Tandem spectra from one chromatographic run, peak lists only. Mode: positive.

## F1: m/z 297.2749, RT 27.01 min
185.1668 4
199.1795 5
213.1731 4
227.1949 4
247.2229 26
265.2364 100
279.1827 11

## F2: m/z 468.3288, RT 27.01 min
294.3118 54
295.3151 36
296.3186 100
312.3221 20
313.3252 14
314.3286 44
393.2908 4
394.2928 17
450.3190 34
468.3297 27

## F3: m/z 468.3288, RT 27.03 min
312.3239 7
313.3028 10
314.3163 18
425.2650 3
448.3621 4
449.3392 24
450.3217 100

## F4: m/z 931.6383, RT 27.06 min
312.1884 3
448.3184 7
466.3098 100
844.8379 5
847.4916 4
871.6472 5
913.7141 10
914.4390 3
923.5785 3

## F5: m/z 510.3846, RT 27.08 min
104.1057 100
124.9981 3
184.0706 16
449.2338 5
510.3839 42

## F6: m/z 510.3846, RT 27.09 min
104.0971 32
167.9276 7
184.0715 5
449.2660 100
450.3018 4
451.3996 7
492.4200 11
493.4449 5

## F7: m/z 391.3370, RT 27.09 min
101.0584 7
115.0740 5
119.0687 4
131.0684 19
133.0840 10
149.0211 100
149.0785 18
167.0313 7
167.0886 7

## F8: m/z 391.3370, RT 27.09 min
113.1517 16
130.9943 29
133.1054 16
149.0176 85
167.0364 49
251.1290 5
261.0898 13
279.1230 49
281.2514 24
299.2775 51
317.2888 10
343.2159 5
355.2419 7
373.3094 100

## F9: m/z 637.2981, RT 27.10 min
165.0287 15
184.0706 8
241.0591 7
297.1208 12
337.0189 9
353.1828 100
393.0811 20
469.1080 6
525.1649 43
525.2286 16
581.2186 89
581.2922 59

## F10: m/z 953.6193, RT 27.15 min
427.1759 4
445.2360 4
488.3716 100
573.4231 4
611.3904 36
628.3019 4
642.4649 36
768.9586 7
849.3524 5
861.6771 14
867.5013 5
892.6160 47
910.5341 6
935.4061 21

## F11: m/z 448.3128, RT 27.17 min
294.2763 100
295.2766 44
392.1653 4
430.2222 3
431.3667 8

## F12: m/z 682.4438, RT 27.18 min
133.0841 17
177.1095 7
353.1827 8
581.2716 21
637.3323 100

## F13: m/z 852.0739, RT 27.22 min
645.5649 5
663.2206 5
667.6486 9
764.6007 16
767.0725 4
790.6581 7
791.4807 3
792.5542 16
793.6948 6
808.4832 10
821.3636 5
833.3865 17
834.9998 100
835.8357 4

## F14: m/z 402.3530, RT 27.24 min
98.0952 4
116.1055 4
156.1360 19
174.1464 100
269.2438 79
283.2590 13
384.3430 5
402.3527 74

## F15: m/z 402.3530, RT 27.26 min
156.0720 5
174.0781 61
269.1915 100
283.2971 19
311.2697 3
384.3449 16
385.1817 4

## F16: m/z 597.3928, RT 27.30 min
219.1149 100
391.1273 3
468.4357 3
486.9727 3
492.4189 4
510.4442 5
512.3278 28
524.2676 3
536.2405 3
537.4120 8
539.2559 7
540.8695 6
579.3232 28
580.4142 32

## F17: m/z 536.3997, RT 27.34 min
104.1057 100
149.0427 6
184.0706 13
281.0471 10
299.0573 13
415.0311 8
536.3995 89

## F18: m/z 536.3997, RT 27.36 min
281.0207 16
476.4043 5
477.3077 6
503.0972 27
504.2250 3
519.0704 100
520.1849 7

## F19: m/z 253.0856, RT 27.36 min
95.0842 9
108.9252 55
109.0995 12
116.9664 40
126.9353 13
132.9610 24
150.9535 13
168.9816 100
192.9994 11
195.0334 44
211.0268 8
229.9204 60
235.2000 7
239.9156 19

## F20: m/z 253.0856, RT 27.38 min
151.1779 4
169.0958 11
174.9628 6
177.0046 6
191.1481 4
193.0052 36
195.0222 100
197.1784 7
207.2528 9
209.1802 4
211.0466 81
217.1134 27
235.1319 68
236.0370 5

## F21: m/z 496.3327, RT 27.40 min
104.1057 54
124.9983 4
130.0479 3
133.0843 3
184.0706 100
324.3199 6
336.0192 12
355.3157 54
364.0142 13

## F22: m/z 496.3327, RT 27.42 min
184.0562 3
355.3218 24
435.2519 4
478.3405 100
479.3638 11

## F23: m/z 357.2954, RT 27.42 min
105.0320 8
109.1000 6
115.0374 41
121.0995 5
128.0686 5
135.1147 4
227.9223 11
247.2388 5
265.2493 4
267.9640 33
279.9527 7
287.0025 8
316.8537 100
326.8492 21

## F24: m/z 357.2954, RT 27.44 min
113.1135 9
114.9960 26
133.0831 20
213.1205 5
227.1771 24
245.1206 100
265.3033 26
283.2878 17
297.2711 5
298.9945 4
313.2123 5
325.2703 6
339.2422 57
340.2648 13

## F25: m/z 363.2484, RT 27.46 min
95.0845 3
149.0212 100
251.0449 4
322.8481 6

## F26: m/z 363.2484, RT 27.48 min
99.1237 20
148.9218 19
247.0327 100
265.1080 13
345.2521 7

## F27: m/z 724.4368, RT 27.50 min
120.9646 7
133.0842 9
146.9795 13
184.0707 84
185.0745 8
204.0031 11
351.1336 6
353.1828 18
361.2701 8
581.2697 40
601.6556 7
604.5296 8
637.3331 100
686.4301 6

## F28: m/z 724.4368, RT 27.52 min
364.3878 6
604.5580 3
625.6213 8
626.7178 6
637.3203 100
638.5909 5
664.3931 5
665.4093 4
680.3674 5
692.8630 3
706.2260 13
707.5146 10

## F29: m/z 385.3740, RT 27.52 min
324.3220 100
385.3737 22

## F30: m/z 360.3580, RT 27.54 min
91.0531 15
119.0840 10
229.9206 1
240.2649 2
268.2960 26
320.8498 3
360.3577 100

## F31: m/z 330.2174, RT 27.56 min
95.0839 6
98.9826 9
109.0993 5
130.0856 4
148.0948 4
210.0964 3
220.8855 4
227.1954 4
268.2957 5
270.2381 19
282.3105 5
294.3118 11
304.9391 7
312.3214 100

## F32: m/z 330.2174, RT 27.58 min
204.1116 4
210.0998 4
239.8253 6
251.9436 5
254.0485 4
270.2614 23
312.2496 100
313.2233 16

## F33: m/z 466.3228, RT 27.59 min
155.0083 4
294.3117 100
312.3218 42
392.2872 12
448.3125 21
466.3224 20

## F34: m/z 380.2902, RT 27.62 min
212.1038 2
268.1661 15
324.2280 11
380.2895 100

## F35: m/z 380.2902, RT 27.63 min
212.0897 3
268.1667 100
324.2251 62
362.2855 6

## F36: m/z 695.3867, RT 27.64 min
145.9959 14
177.9844 6
184.0704 100
185.0742 8
246.2621 7
264.9836 27
353.1823 17
387.1193 6
506.3460 7
525.7545 6
581.2679 39
581.4343 7
633.9192 7
637.3317 91

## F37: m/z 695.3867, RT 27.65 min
184.0421 7
505.0922 4
597.6223 3
610.2618 3
634.3539 4
635.2603 10
637.3070 100
638.0133 3
676.5403 4
677.4120 15

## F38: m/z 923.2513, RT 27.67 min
477.0591 34
493.0898 100
511.0997 9
923.2520 43

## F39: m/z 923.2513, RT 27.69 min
477.0764 13
493.0765 100

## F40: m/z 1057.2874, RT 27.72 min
161.0341 4
359.0759 3
393.0116 2
415.1382 16
429.1540 3
515.0018 3
571.0634 7
611.0941 19
625.1088 5
627.1244 17
645.1351 37
805.1630 20
979.3018 4
1057.2889 100

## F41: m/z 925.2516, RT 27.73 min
478.0613 3
479.0568 33
493.0897 8
494.0941 11
495.0880 100
513.0983 8
925.2510 50

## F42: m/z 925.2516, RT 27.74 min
477.0792 5
478.0470 5
479.0282 13
493.1035 36
494.1139 35
495.0864 100
925.2549 59

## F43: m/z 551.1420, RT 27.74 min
120.9806 5
138.9909 16
184.0708 6
299.0179 6
373.1052 3
437.0284 3
477.0589 33
493.0898 88
511.0994 11
551.1418 100

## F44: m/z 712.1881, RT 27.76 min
104.1057 10
124.9980 4
184.0707 100
521.2358 10
685.1714 4

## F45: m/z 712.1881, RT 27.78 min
184.0074 31
526.3754 9
591.5259 15
613.6583 21
627.2661 14
637.3634 15
653.4442 45
654.1790 27
667.7520 13
680.7023 11
685.2434 100
693.5294 19
694.5585 43
695.4191 9

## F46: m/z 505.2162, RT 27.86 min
297.1312 20
363.2460 19
429.4785 18
443.2520 16
444.4367 35
445.3150 46
447.2368 43
461.3385 24
462.3008 54
487.2104 100
488.2684 99
489.3509 45
496.5522 80
497.3447 20

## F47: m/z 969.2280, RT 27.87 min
537.0254 18
538.0337 18
539.0279 100
969.2389 6

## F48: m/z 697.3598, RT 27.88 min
147.1146 4
224.9754 13
265.9850 5
266.9854 56
337.0186 11
393.0807 27
449.1414 4
469.1113 4
525.1716 7
581.2333 5
637.2961 100
638.2966 4

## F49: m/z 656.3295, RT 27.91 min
429.4179 6
524.1407 11
536.2158 6
571.2188 22
583.3702 5
595.0739 11
596.5876 7
600.2918 6
613.3080 10
624.5266 5
628.9924 5
631.0662 5
638.4792 30
639.4666 100

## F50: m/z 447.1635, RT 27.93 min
147.1147 6
161.0340 6
165.0285 1
177.0285 4
179.0443 2
215.1398 3
223.0484 5
240.9990 1
259.0096 19
271.2014 2
279.1104 3
335.0397 7
391.1018 11
447.1632 100

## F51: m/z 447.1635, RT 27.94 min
215.0632 5
222.9517 7
258.9474 13
271.2205 7
279.1049 12
335.0617 43
391.0934 100

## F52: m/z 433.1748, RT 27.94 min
98.9831 17
161.0341 25
162.0375 16
163.0387 9
179.0444 11
180.0477 6
181.0491 5
208.9500 3
210.9472 5
225.0044 5
226.0074 4
227.0089 4
377.1131 8
433.1756 100

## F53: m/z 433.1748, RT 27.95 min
160.9793 24
162.0308 14
163.0876 11
210.9407 7
224.9979 12
226.9797 11
319.0072 18
320.0838 13
320.9577 100
322.8970 69
337.1557 11
376.1675 15
377.1142 65
415.3021 10

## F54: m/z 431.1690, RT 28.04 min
98.9829 7
147.1147 10
161.0340 100
179.0443 43
225.0043 20
225.0645 4
243.0148 14
319.0452 8
375.1069 13
431.1687 77

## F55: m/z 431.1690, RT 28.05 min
160.9658 65
179.0565 13
215.0579 3
224.9226 39
242.9427 5
255.0345 4
279.1438 4
311.1493 11
318.9931 49
320.8564 13
335.1408 21
357.1127 5
375.0677 100
413.1549 6

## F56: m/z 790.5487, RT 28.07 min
478.8636 27
484.5906 14
605.6913 100
649.7358 21
670.4224 13
703.6094 16
731.3441 31
732.1167 15
747.3657 11
757.4482 16
758.5479 11
760.2698 12
772.4720 56
773.6111 58

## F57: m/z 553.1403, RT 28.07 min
140.9891 2
184.0708 54
185.0743 4
301.0159 2
479.0567 5
494.0933 6
495.0880 32
513.0980 4
553.1405 100

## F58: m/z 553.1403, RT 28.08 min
183.9917 100
185.0742 8
492.9979 12
494.0993 13
495.0601 96
496.0967 12
534.6016 7
535.4854 14

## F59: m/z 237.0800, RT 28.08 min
116.9666 100
134.9768 12
195.0333 97
237.0801 4

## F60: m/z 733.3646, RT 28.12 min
184.0027 100
547.5485 16
548.4863 9
604.4098 26
648.4492 12
660.4510 10
673.1890 25
674.6082 10
677.4230 11
700.6844 11
714.7349 9
715.5410 42
716.5688 22
724.2377 11

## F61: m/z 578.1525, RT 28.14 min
184.1268 4
360.1981 4
493.0477 7
495.2860 5
517.4983 4
518.3806 8
520.3020 4
537.1608 11
551.1436 100
559.4377 9
560.4760 28
561.4412 19
569.0363 6
570.2211 8

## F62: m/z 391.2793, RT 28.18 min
71.1043 8
113.0507 26
148.9190 73
166.9419 16
250.9913 8
261.1618 23
279.0918 100
331.0322 3
335.0107 4
373.3271 8

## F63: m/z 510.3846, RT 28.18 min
104.1057 100
124.9982 3
184.0707 18
449.2339 3
510.3841 42

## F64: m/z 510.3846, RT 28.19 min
104.0350 50
167.9812 6
184.1108 10
327.3181 6
425.0208 8
433.3912 9
449.2910 100
450.1843 15
451.4512 16
452.4706 8
464.1800 8
492.2294 39
493.3215 62
501.8194 8

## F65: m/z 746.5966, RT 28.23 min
184.0825 100
547.3831 4
561.6074 3
605.5728 15
661.2135 6
686.3451 5
687.5168 4
703.8550 3
714.7491 5
728.3547 12
729.3663 13
737.1125 5

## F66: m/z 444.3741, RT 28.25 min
206.1518 5
311.3279 100
325.3537 8
341.1195 4
345.2319 6
359.0747 6
360.0106 4
384.3020 23
385.3452 16
400.0580 6
409.4630 5
422.0320 6
426.2261 25
427.2846 44

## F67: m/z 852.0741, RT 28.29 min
645.7350 5
667.6191 5
668.5277 4
764.6248 9
769.9968 6
792.6865 20
793.6918 18
807.9788 5
808.7159 6
833.9431 13
835.0364 100

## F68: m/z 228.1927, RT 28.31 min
151.1794 4
175.1205 35
193.1458 82
210.1679 13
211.1296 100

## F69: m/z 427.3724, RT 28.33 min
101.0585 50
111.0426 100
129.0529 64
147.0632 8
269.2072 4
324.3241 4
409.3059 3

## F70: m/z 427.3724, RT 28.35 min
111.0875 5
128.9506 16
269.1335 100
287.2434 26
367.1671 5
409.3424 10

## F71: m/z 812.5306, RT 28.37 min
184.1729 8
207.9409 100
376.1001 7
594.4327 17
605.5857 96
627.6260 64
645.5370 8
714.6278 65
725.6320 86
752.4158 20
753.5190 37
754.5852 10
755.4727 8
794.6093 52

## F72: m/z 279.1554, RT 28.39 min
149.1099 26
151.1635 4
153.1770 4
167.1414 6
203.8896 5
205.0486 100
209.1601 10
219.0699 4
233.1567 9
243.2351 6
251.2146 8
261.2495 49
262.2471 7
279.1564 30

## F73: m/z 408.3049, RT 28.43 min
93.0686 10
95.0844 38
107.0841 21
109.0998 45
119.0144 12
121.0996 37
123.1152 31
135.1150 27
136.0408 100
137.1306 15
149.1303 42
161.1303 8
163.1457 15
191.1766 8

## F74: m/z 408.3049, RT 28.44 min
135.9428 100
149.1620 28
163.0560 19
191.1415 22
203.1246 18
217.0791 36
221.1623 38
250.1296 43
266.1420 28
273.2350 67
305.2474 42
362.3354 32
391.2168 61
408.2998 22

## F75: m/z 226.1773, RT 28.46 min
173.0904 33
191.0724 34
208.0955 100
209.0789 63

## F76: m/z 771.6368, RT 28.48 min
184.0706 100
185.0740 13

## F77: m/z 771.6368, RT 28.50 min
183.9816 44
519.2761 14
554.3510 12
566.5642 15
588.7117 12
669.4633 24
673.6511 9
683.6631 20
712.6254 100
715.3799 21
738.4415 20
749.3939 13
753.6340 29
754.5940 23

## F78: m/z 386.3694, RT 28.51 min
104.0693 7
310.3071 10
324.3203 11
325.3248 100
354.2957 30
368.3091 4
386.3741 10

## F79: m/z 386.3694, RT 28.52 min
324.3650 11
325.3065 100
326.3507 9
327.2743 6
354.3291 53
368.2976 60
369.3015 9

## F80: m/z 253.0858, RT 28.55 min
95.0845 9
108.9252 81
109.1000 13
116.9665 60
126.9355 14
132.9610 26
150.9534 18
168.9817 100
192.9998 16
195.0332 62
196.1668 11
211.0268 10
229.9204 54
239.9158 11

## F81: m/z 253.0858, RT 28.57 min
155.1142 4
167.1003 3
168.9944 6
175.1824 4
177.0809 10
193.0959 39
195.0250 77
197.1215 4
211.0024 81
221.2515 4
235.1402 100
236.2332 7

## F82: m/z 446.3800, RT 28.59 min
112.9982 5
147.1147 39
165.0298 8
174.0229 4
177.0284 18
189.1618 4
195.0380 4
215.1392 6
223.0487 16
240.9983 7
259.0095 100
279.1110 5
335.0409 11
391.1020 25

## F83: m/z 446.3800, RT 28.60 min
218.0771 9
223.1523 23
259.0257 32
279.1780 20
335.0200 30
344.2630 10
386.2068 42
387.2837 13
391.1541 100
410.6609 11
418.7150 13
428.2560 51
429.2674 35
430.1068 32

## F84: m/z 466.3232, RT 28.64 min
155.0082 4
294.3116 100
312.3217 42
392.2870 11
448.3120 19
466.3218 20

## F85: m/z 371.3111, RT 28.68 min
129.0335 8
147.0062 8
195.0265 8
241.1964 14
259.1454 44
279.3068 5
283.0869 9
295.0245 5
297.2058 3
311.1789 6
329.0150 33
353.2751 100
355.1740 15

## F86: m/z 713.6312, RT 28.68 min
135.0785 11
146.9795 4
149.0947 5
163.1095 5
184.0708 68
191.1403 100
192.1436 50
321.1808 5
322.1852 5
328.9542 10
329.9539 5
379.2528 4
509.4801 5
669.3304 4

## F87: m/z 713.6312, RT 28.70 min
328.3837 5
464.3662 6
500.2556 7
501.2679 11
585.2751 7
641.4808 15
654.1565 17
655.4329 41
656.4575 7
658.3643 8
669.3428 12
679.4364 8
696.3667 19
697.4639 100

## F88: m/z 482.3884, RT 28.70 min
104.1056 100
133.0841 9
184.0705 18
341.3003 23

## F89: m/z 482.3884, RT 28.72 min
104.1289 8
341.2639 25
422.2433 4
423.1723 4
437.7909 3
446.3076 5
455.4118 5
464.3043 100
465.3793 37
473.1400 3
473.9402 14

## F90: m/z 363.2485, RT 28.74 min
99.0592 19
148.9829 33
233.1061 3
247.0858 100
261.1129 5
265.1658 13
345.3214 17
346.2009 5

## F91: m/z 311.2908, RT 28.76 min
181.0149 13
193.1993 9
205.1148 9
209.1002 9
219.0603 12
233.1047 17
251.1509 9
253.1675 16
265.3298 15
268.9966 12
275.3009 36
279.2644 45
293.1946 100
294.1111 15

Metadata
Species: Homo sapiens
Instrument: LTQ Orbitrap Velos
Method: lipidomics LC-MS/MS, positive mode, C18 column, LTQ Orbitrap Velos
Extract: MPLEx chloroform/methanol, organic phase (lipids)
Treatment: pandemic H1N1 influenza virus (Cal04)
Strain: Calu-3
Material: cultured lung cells, lipid extract
Time: 7 h
Dataset: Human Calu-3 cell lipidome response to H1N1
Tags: omics, lipidomics, H7N9
